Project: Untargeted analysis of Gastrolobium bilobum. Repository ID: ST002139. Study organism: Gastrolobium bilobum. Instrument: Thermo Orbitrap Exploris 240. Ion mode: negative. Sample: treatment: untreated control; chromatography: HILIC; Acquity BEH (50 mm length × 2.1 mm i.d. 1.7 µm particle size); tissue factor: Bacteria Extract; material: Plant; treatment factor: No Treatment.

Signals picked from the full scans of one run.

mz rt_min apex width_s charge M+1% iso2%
243.899 0.37 2.0e6 4 - - -
248.922 0.37 1.2e6 4 - - -
161.914 0.37 7.6e5 5 - - -
124.984 0.37 5.7e5 3 - - -
231.943 0.37 3.4e5 5 - - -
183.037 0.37 3.3e5 5 - - -
221.875 0.37 2.6e5 2 - - -
265.912 0.37 2.4e5 2 1 16 -
255.822 0.37 2.3e5 2 - - -
257.819 0.37 2.3e5 4 - - -
241.899 0.37 2.3e5 2 - - -
196.853 0.37 2.1e5 4 - - -
304.086 0.37 2.1e5 4 - - -
223.872 0.37 1.8e5 2 - - -
249.922 0.37 1.4e5 5 - - -
162.940 0.37 1.3e5 5 - - -
245.895 0.37 7.6e5 4 - - -
153.869 0.37 2.7e5 10 - - -
214.880 0.37 2.6e5 4 - - -
194.856 0.37 2.2e5 4 - - -
155.866 0.37 1.9e5 5 - - -
316.909 0.37 1.3e5 43 - - -
91.004 0.38 3.3e7 2 - - -
146.966 0.38 2.3e6 3 - - -
100.934 0.38 3.4e6 1 - - -
134.895 0.38 1.1e6 2 - - -
61.988 0.39 3.5e6 1 - - -
116.929 0.39 4.1e5 2 - - -
187.861 0.39 1.4e5 5 - - -
182.046 0.40 2.7e6 2 1 8 -
124.984 0.40 4.1e5 2 - - -
193.090 0.40 1.4e6 2 1 9 4
278.068 0.40 1.9e5 2 - - -
91.002 0.41 7.0e5 2 - - -
146.966 0.41 2.0e6 3 - - -
134.895 0.41 1.2e6 18 - - -
92.007 0.41 7.3e5 2 - - -
145.924 0.43 4.9e5 2 - - -
92.007 0.44 8.2e5 1 - - -
116.929 0.44 5.9e5 2 - - -
100.934 0.45 4.2e6 4 - - -
145.924 0.46 5.4e5 1 - - -
91.004 0.46 3.2e7 2 1 2 -
101.934 0.47 6.8e5 4 - - -
61.988 0.47 2.8e6 1 - - -
115.921 0.48 1.9e5 36 - - -
188.950 0.48 1.4e5 2 - - -
116.929 0.48 7.5e5 2 - - -
145.924 0.48 6.6e5 1 - - -
118.924 0.48 2.9e5 16 - - -
100.934 0.49 5.9e6 5 - - -
355.158 0.49 2.7e5 42 - - -
144.923 0.49 5.4e6 8 - - -
102.932 0.49 1.8e5 20 - - -
116.929 0.51 5.7e5 1 - - -
312.836 0.54 1.3e5 26 - - -
100.934 0.54 4.5e6 12 - - -
91.002 0.55 6.2e5 4 - - -
144.923 0.56 4.4e6 10 - - -
145.924 0.56 5.1e5 4 - - -
116.929 0.60 5.6e5 4 - - -
91.004 0.60 3.1e7 2 - - -
101.934 0.62 5.4e5 4 - - -
145.924 0.63 5.2e5 4 - - -
92.007 0.63 8.0e5 3 - - -
93.008 0.67 3.1e5 3 - - -
101.934 0.68 5.1e5 4 - - -
116.929 0.68 5.1e5 2 - - -
119.947 0.68 1.9e5 28 - - -
91.004 0.68 3.2e7 4 1 2 -
116.928 0.70 4.8e5 1 - - -
93.008 0.71 3.2e5 2 - - -
91.004 0.71 3.1e7 1 - - -
116.929 0.72 5.0e5 2 - - -
93.008 0.73 3.2e5 1 - - -
145.924 0.73 5.3e5 6 - - -
61.988 0.74 1.9e6 2 - - -
101.934 0.74 5.1e5 4 - - -
91.004 0.75 3.1e7 2 - - -
100.934 0.77 4.2e6 2 - - -
116.929 0.79 4.6e5 1 - - -
146.966 0.79 1.4e6 13 - - -
145.924 0.80 4.9e5 2 - - -
61.988 0.80 2.0e6 5 - - -
91.004 0.81 3.2e7 4 - - -
144.923 0.82 4.1e6 2 - - -
101.934 0.82 5.0e5 2 - - -
145.924 0.82 4.8e5 2 - - -
144.923 0.84 4.0e6 7 - - -
98.939 0.84 2.2e5 7 - - -
145.924 0.85 4.9e5 2 - - -
116.929 0.86 4.7e5 6 - - -
61.988 0.86 2.1e6 7 - - -
145.924 0.87 4.6e5 1 - - -
91.000 0.87 2.6e5 8 - - -
98.939 0.89 2.3e5 22 - - -
89.024 0.91 5.2e5 3 - - -
122.025 0.91 4.6e5 2 - - -
190.012 0.91 1.7e5 4 - - -
221.950 0.91 7.1e5 4 - - -
